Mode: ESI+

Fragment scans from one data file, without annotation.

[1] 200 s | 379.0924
peak_list = [(92.0300, 19), (215.0966, 45), (241.0753, 63), (259.0854, 65), (275.0998, 23), (301.0781, 100), (319.0904, 40)]

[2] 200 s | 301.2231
peak_list = [(301.2236, 100)]

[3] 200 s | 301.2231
peak_list = [(55.9351, 4), (61.0112, 6), (62.0191, 76), (71.9298, 9), (72.9376, 3), (89.9401, 2), (90.9478, 5), (92.0307, 2), (105.9170, 3), (108.9580, 2), (133.9486, 3), (134.9198, 4), (135.9281, 2), (136.9350, 2), (150.9510, 2), (151.9588, 9), (152.9302, 2), (161.9429, 7), (178.9459, 3), (179.9534, 14), (180.9840, 3), (196.9564, 4), (223.9434, 100), (241.9539, 22), (264.9699, 2), (301.2234, 4)]

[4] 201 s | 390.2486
peak_list = [(193.1225, 35), (194.1178, 37), (197.1174, 12), (211.1331, 25), (390.2489, 100)]

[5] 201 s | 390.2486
peak_list = [(70.0655, 100), (92.0271, 32), (130.0857, 36), (390.2461, 48)]

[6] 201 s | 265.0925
peak_list = [(265.0930, 100)]

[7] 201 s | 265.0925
peak_list = [(55.9351, 6), (61.0113, 12), (62.0192, 100), (71.9298, 10), (72.9376, 8), (79.0217, 27), (90.9480, 8), (92.0281, 15), (98.9755, 6), (142.9506, 13), (148.9401, 4), (150.9514, 4), (151.9590, 14), (161.9433, 12), (178.9462, 7), (179.9530, 19), (186.9410, 5), (196.9559, 5), (200.9514, 7), (201.1291, 5), (204.9498, 10), (204.9654, 10), (223.9433, 68), (241.9540, 16)]

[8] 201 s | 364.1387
peak_list = [(226.1912, 44), (364.1387, 100)]

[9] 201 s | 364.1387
peak_list = [(92.0266, 89), (309.0318, 100)]

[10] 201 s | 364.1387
peak_list = [(92.0276, 44), (107.0857, 42), (203.1787, 39), (249.0277, 47), (309.0312, 100)]

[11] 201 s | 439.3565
peak_list = [(364.1387, 100), (439.3569, 85)]

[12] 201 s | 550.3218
peak_list = [(226.1912, 37), (364.1387, 84), (515.2846, 45), (516.2877, 13), (550.3218, 100)]
